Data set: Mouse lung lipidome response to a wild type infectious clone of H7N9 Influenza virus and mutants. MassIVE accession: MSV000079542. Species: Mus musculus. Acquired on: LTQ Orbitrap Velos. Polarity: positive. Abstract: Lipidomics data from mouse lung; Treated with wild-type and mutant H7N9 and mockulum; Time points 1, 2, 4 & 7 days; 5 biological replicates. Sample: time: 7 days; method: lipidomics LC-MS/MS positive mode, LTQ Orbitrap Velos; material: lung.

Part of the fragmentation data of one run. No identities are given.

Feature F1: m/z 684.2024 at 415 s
vs (above 70% of base peak): 341.0182 359.0289 | s (30-70%): 149.0450 221.0845 225.0430 355.0699 429.0888 | m (10-30%): 239.0948 281.0523 285.0096 299.0621 400.9837 | w (below 10%): 167.0553 223.0638 418.9980 475.0040

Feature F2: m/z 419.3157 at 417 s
vs (above 70% of base peak): 275.0702 | s (30-70%): 127.0523 293.2192 | m (10-30%): 149.0242 356.2888 374.0993 401.2395 402.0867 | w (below 10%): 265.2863 359.2863

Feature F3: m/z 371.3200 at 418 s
vs (above 70% of base peak): 259.0976 | s (30-70%): 241.1612 329.0515 | m (10-30%): 128.9719 146.9908 268.2761 353.1597 355.0352 | w (below 10%): 195.0421 269.1168 295.0011 311.0611 326.2383 329.9402 353.9517

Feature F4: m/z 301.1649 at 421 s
vs (above 70% of base peak): 240.1603 | s (30-70%): 283.1204 | m (10-30%): 255.2297 256.1506 259.9373 265.1779 284.0468 | w (below 10%): 204.9976 215.2647 227.1172 241.0520 242.8864 245.0725 256.8533 259.0512 271.0756

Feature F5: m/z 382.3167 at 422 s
vs (above 70% of base peak): 103.0456 | s (30-70%): 175.0912 337.2753 364.2309 | m (10-30%): 365.3715 | w (below 10%): 319.3179 322.2068 338.2570 347.1804 350.2404

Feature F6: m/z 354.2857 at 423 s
vs (above 70% of base peak): 103.0591 | s (30-70%): 175.0461 337.1926 | w (below 10%): 309.2527 336.1655

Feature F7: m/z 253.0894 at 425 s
vs (above 70% of base peak): 235.1166 | s (30-70%): 195.0341 211.0361 | m (10-30%): 197.0891 207.1013 217.2168 | w (below 10%): 151.0016 165.1359 174.8715 177.0349 221.1382 236.0785

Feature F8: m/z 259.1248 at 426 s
vs (above 70% of base peak): 241.2952 | s (30-70%): 203.1014 215.9258 | m (10-30%): 155.0185 159.0951 175.1520 181.1802 199.0958 203.7607 217.9762 231.2646 242.0632 | w (below 10%): 114.1006 125.1386 145.1766 147.1336 171.0220 185.1716 217.0228

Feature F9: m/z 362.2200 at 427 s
vs (above 70% of base peak): 345.1750 | s (30-70%): 232.1913 299.2377 317.1668 344.1295 | m (10-30%): 97.0867 113.0940 137.1813 199.2293 225.1333 270.1992 281.0819 285.3140 288.2678 332.3138 | w (below 10%): 135.0867 168.1591 209.2430 262.1194 263.1815 287.2280 304.0675

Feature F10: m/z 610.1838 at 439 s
vs (above 70% of base peak): 355.0700 | s (30-70%): 285.0098 | m (10-30%): 149.0449 221.0843 239.0951 281.0513 299.0621 400.9848 | w (below 10%): 266.9992 344.9765 415.0363 418.9955 425.3265

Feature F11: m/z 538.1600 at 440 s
vs (above 70% of base peak): 149.0449 299.0619 301.0591 417.0349 | s (30-70%): 281.0511 283.0487 300.0629 346.9738 | m (10-30%): 150.0438 151.0415 167.0557 221.0840 223.0676 282.0510 344.9759 361.0269 | w (below 10%): 225.0592 239.0934 328.9629 359.0302 415.0356 416.0376

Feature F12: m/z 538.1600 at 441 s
vs (above 70% of base peak): 521.0690 | s (30-70%): 505.1910 | m (10-30%): 282.9997 | w (below 10%): 280.9687

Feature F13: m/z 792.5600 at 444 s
vs (above 70% of base peak): 607.5629 | m (10-30%): 605.6057 606.6111 | w (below 10%): 608.2882 651.5770 774.6274

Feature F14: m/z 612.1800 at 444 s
vs (above 70% of base peak): 357.0678 | s (30-70%): 285.0099 355.0703 356.0706 | m (10-30%): 149.0449 221.0844 223.0797 239.0948 281.0506 286.0109 287.0069 299.0616 301.0597 402.9833 417.0346 | w (below 10%): 222.0837 267.0002 283.0481 300.0636 346.9727 420.9915 422.9969

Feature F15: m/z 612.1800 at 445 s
vs (above 70% of base peak): 357.0812 | s (30-70%): 355.0900 356.1018 | m (10-30%): 579.1878 | w (below 10%): 221.1079 281.0413 427.3993 549.3968 556.1729 567.2104 594.6177 595.3765

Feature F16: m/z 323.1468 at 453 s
vs (above 70% of base peak): 305.1246 | m (10-30%): 263.2084 265.1566 277.0709 278.1535 281.0556 287.1738 | w (below 10%): 123.0311 139.0871 182.8689 235.2077 291.2375 293.1777 306.3342

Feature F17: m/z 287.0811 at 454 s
vs (above 70% of base peak): 177.0318 | m (10-30%): 227.0131 269.1550 | w (below 10%): 205.0872 227.7768 231.0908 240.9736 241.9752 242.9955 245.2401 251.2065 259.1509 270.1685

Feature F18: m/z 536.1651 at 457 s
vs (above 70% of base peak): 281.0512 299.0618 | s (30-70%): 149.0449 415.0367 | m (10-30%): 167.0554 221.0841 223.0634 344.9763 359.0286 | w (below 10%): 239.0948 326.9652 341.0181

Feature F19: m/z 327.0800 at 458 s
vs (above 70% of base peak): 327.0785 | s (30-70%): 98.9843 | m (10-30%): 174.9922 | w (below 10%): 250.9998

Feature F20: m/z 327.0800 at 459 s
vs (above 70% of base peak): 250.9279 | m (10-30%): 174.9218 309.2060 | w (below 10%): 267.1567

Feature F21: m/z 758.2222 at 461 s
vs (above 70% of base peak): 149.0450 281.0512 299.0620 | s (30-70%): 184.0731 221.0844 225.0430 341.0177 344.9762 359.0290 | m (10-30%): 167.0555 239.0937 285.0101 355.0696 415.0377 | w (below 10%): 147.0666 266.9998 326.9641 399.2984 400.9857 508.3992 612.5685 704.4974

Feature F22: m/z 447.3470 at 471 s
vs (above 70% of base peak): 289.0640 391.1125 | s (30-70%): 141.0519 307.1566 431.0303 | m (10-30%): 99.0791 429.3874 | w (below 10%): 149.0636 343.1295 392.0444 402.2810

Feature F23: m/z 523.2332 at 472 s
vs (above 70% of base peak): 465.1610 505.3327 | m (10-30%): 194.9308 280.9762 337.3045 393.2229 406.3213 445.3579 447.9487 451.3421 460.4356 462.8620 478.3816 479.4294 491.2869 504.3788 506.0394 | w (below 10%): 171.0352 407.3492 425.2865 477.6580 487.0026

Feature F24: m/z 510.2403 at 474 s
vs (above 70% of base peak): 387.1937 433.1543 465.1804 | s (30-70%): 331.1310 409.1181 | m (10-30%): 377.0918 | w (below 10%): 369.1830

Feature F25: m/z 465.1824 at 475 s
vs (above 70% of base peak): 331.1307 433.1539 | s (30-70%): 377.0916 387.1935 | m (10-30%): 369.1827 409.1176 465.1811 | w (below 10%): 117.0100 181.0261 313.1196 321.0290 447.1693

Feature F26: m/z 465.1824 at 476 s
vs (above 70% of base peak): 387.1985 433.1602 | s (30-70%): 409.1125 | w (below 10%): 447.4765

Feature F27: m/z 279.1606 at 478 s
vs (above 70% of base peak): 205.0112 | m (10-30%): 148.9899 261.1636 | w (below 10%): 163.1307 167.0377 243.2456

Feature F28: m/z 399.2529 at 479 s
vs (above 70% of base peak): 299.1544 | m (10-30%): 199.0367 255.1427

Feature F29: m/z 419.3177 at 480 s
vs (above 70% of base peak): 275.0526 | s (30-70%): 126.9927 293.1815 | m (10-30%): 301.1692 401.1662 | w (below 10%): 148.9975 265.1791 356.1649 374.2509 382.9936 402.0711

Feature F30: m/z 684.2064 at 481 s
vs (above 70% of base peak): 359.0286 | s (30-70%): 149.0447 221.0841 225.0428 341.0181 355.0699 429.0887 | m (10-30%): 239.0948 281.0507 285.0094 299.0615 400.9852 | w (below 10%): 167.0549 223.0629 418.9942 475.0057

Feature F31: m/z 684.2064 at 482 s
vs (above 70% of base peak): 429.0886 | m (10-30%): 341.0674 355.1149

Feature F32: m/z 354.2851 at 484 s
vs (above 70% of base peak): 103.0594 | s (30-70%): 175.0847 337.2164 | w (below 10%): 309.2491 336.2913

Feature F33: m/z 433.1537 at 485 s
vs (above 70% of base peak): 388.1965 | s (30-70%): 320.9485 377.0721 | m (10-30%): 322.8764 387.2084 | w (below 10%): 210.9554 415.2389

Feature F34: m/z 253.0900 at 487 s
vs (above 70% of base peak): 235.0793 | s (30-70%): 210.9390 | m (10-30%): 193.1357 195.0349 196.9890 207.1319 217.1708 | w (below 10%): 69.0819 111.1183 125.1186 137.0816 151.1905 169.1288 179.0689 208.1223 209.1206 211.9892 221.1340 225.1053

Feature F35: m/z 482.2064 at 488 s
vs (above 70% of base peak): 465.2591 | s (30-70%): 419.3260 437.4051 464.4061 | m (10-30%): 408.4283 426.1893 446.1578 473.8648 | w (below 10%): 123.1086 157.1904 195.1768 221.8167 343.3594 379.3529 394.3868 401.3610 422.8554 436.7496 438.6816 440.2209 458.7988 468.4423

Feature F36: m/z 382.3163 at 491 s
vs (above 70% of base peak): 103.0512 | s (30-70%): 175.0551 | m (10-30%): 319.1638 337.1511 364.2658 365.2936 | w (below 10%): 322.2211 347.1329

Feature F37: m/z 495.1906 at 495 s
vs (above 70% of base peak): 369.1829 439.1284 | s (30-70%): 181.0260 313.1202 495.1901 | m (10-30%): 127.0156 179.0468 195.0415 283.1095 | w (below 10%): 175.0159 209.0574 227.0474 255.1702 257.0574 383.0664

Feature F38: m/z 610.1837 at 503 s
vs (above 70% of base peak): 355.0697 | m (10-30%): 149.0449 221.0842 239.0950 281.0513 285.0097 299.0617 400.9844 | w (below 10%): 266.9987 344.9772 415.0372 418.9954 425.3248

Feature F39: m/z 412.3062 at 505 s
vs (above 70% of base peak): 412.3035 | m (10-30%): 191.1507 215.1123 349.2610 353.2534 367.2279 394.3214 | w (below 10%): 84.9912 103.0360 123.1276 135.0944 145.0560 149.1633 189.1529 205.1363 209.1267 233.2058 251.2049 335.2493 352.3264 370.1967 395.2319

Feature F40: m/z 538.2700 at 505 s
vs (above 70% of base peak): 149.0449 299.0619 301.0590 | s (30-70%): 281.0513 283.0486 300.0624 346.9738 417.0351 | m (10-30%): 150.0440 151.0417 167.0551 221.0836 282.0516 343.0165 344.9763 345.9773 361.0257 | w (below 10%): 223.0685 225.0457 239.0951 328.9626 416.0358

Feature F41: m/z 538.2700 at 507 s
vs (above 70% of base peak): 521.1116 | s (30-70%): 505.0912 | m (10-30%): 283.0559 520.3666 | w (below 10%): 281.0019 282.0462 465.1937 493.3567

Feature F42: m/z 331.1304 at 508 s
vs (above 70% of base peak): 275.0978 | s (30-70%): 175.0005 231.0778 | m (10-30%): 253.0797 255.0534 313.2649 | w (below 10%): 83.0353 181.0717 227.1185 271.3032 286.2055

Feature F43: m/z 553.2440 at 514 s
vs (above 70% of base peak): 495.2139 | m (10-30%): 465.2795 535.2675 536.0941 | w (below 10%): 409.2065 466.2271 482.2319 490.5504 493.3139 508.2665 533.1787 534.6636 538.7714

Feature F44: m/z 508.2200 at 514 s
vs (above 70% of base peak): 407.1022 | m (10-30%): 351.0396 463.1656 | w (below 10%): 122.0811 155.0096 184.0727 268.0387

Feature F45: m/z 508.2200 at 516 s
vs (above 70% of base peak): 463.0928 | m (10-30%): 122.0311 421.3224 490.3650 | w (below 10%): 445.3277 463.9023 489.6574

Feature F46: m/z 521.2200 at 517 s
vs (above 70% of base peak): 503.4252 | s (30-70%): 461.3402 476.5285 502.5705 504.3860 505.2270 512.7258 | m (10-30%): 194.9470 281.1955 337.3503 399.9658 433.3846 445.2061 446.9748 455.7140 458.3325 463.2954 465.2071 475.3457 477.2529 485.2266 486.8087

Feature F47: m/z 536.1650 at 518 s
vs (above 70% of base peak): 281.0513 299.0620 | s (30-70%): 149.0449 415.0368 | m (10-30%): 167.0554 221.0842 223.0636 341.0179 344.9762 359.0287 | w (below 10%): 147.0656 239.0952 326.9660

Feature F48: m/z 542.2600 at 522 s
vs (above 70% of base peak): 497.1968 | s (30-70%): 245.0938 401.2091 441.1341 | m (10-30%): 184.0734 197.0572 301.1562 371.1887 419.2203 440.1302 496.1959 | w (below 10%): 104.1070 241.0620 314.1256 315.1238 369.1804 370.1860 447.1696

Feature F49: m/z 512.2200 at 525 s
vs (above 70% of base peak): 435.1602 467.1861 | s (30-70%): 333.1362 389.1992 | m (10-30%): 331.1298 332.1344 379.0963 388.1976 411.1240 434.1579 | w (below 10%): 100.1126 371.1914 378.0953 387.1944 410.1201 466.1846

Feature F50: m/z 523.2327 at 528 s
vs (above 70% of base peak): 465.1793 | m (10-30%): 504.5259 505.3754 | w (below 10%): 462.9834 467.1871 478.2374

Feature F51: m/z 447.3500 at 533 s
vs (above 70% of base peak): 391.1070 | m (10-30%): 149.0233 335.0442 | w (below 10%): 259.0113 273.2208

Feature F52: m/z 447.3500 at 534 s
vs (above 70% of base peak): 141.0336 289.0010 391.0826 431.0512 | m (10-30%): 85.0749 99.1014 307.1803 392.0609 429.3759 | w (below 10%): 149.0290 342.3157 343.2111 384.2489 402.3036

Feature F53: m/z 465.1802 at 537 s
vs (above 70% of base peak): 433.1636 | s (30-70%): 387.2148 | m (10-30%): 409.1443 | w (below 10%): 433.9516

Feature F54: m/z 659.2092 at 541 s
vs (above 70% of base peak): 194.9317 | m (10-30%): 465.2828 641.2636 | w (below 10%): 627.3550

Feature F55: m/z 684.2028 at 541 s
vs (above 70% of base peak): 359.0286 | s (30-70%): 221.0840 225.0429 341.0177 355.0698 429.0886 | m (10-30%): 149.0448 239.0952 281.0508 285.0095 299.0620 400.9838 | w (below 10%): 167.0554 223.0629 266.9992 418.9955

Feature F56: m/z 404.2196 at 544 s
vs (above 70% of base peak): 341.1868 359.0975 | s (30-70%): 323.2374 386.3745 387.2559 | m (10-30%): 99.0630 157.0742 169.1239 203.1545 225.1396 247.1314 263.1440 281.2156 305.2425 325.3038 327.2122 329.0942 330.2069 344.0642 368.7607 | w (below 10%): 324.3014 351.1174

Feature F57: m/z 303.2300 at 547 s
vs (above 70% of base peak): 285.2035 | s (30-70%): 267.2144 | m (10-30%): 201.2016 243.2222 257.1944 | w (below 10%): 175.1484 187.2134 189.1755 215.1637 219.2343 233.2568 247.1760 286.0640

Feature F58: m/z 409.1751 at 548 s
vs (above 70% of base peak): 391.3533 | s (30-70%): 364.3359 | m (10-30%): 346.0193 349.0885 353.1535 373.3073 377.2123 392.3898 | w (below 10%): 180.9346 183.1613 240.1918 269.0590 295.0860 307.9024 325.1481 331.3714 335.3718 350.1643 351.2913 365.2026 367.7480 400.9256

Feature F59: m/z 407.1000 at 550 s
vs (above 70% of base peak): 350.9915 | s (30-70%): 389.3180 | w (below 10%): 155.0138 349.0330 361.1588 362.2897 371.2735 390.1176

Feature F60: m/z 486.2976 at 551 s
vs (above 70% of base peak): 387.1292 | m (10-30%): 423.3094 441.3448 468.1898 | w (below 10%): 383.2704 387.9661 405.2989 469.1531

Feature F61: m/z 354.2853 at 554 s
vs (above 70% of base peak): 103.0629 175.0360 | s (30-70%): 337.2264 | w (below 10%): 336.3590

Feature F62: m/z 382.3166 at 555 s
vs (above 70% of base peak): 103.0569 | s (30-70%): 175.0684 | m (10-30%): 337.3223 364.3136 365.3125 | w (below 10%): 319.1975

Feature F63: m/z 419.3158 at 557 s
vs (above 70% of base peak): 275.1490 | s (30-70%): 127.0706 293.1519 | m (10-30%): 149.0315 265.3187 359.2949 374.2272 401.3148 402.2153 | w (below 10%): 71.0844 356.1814 360.1845 410.9109
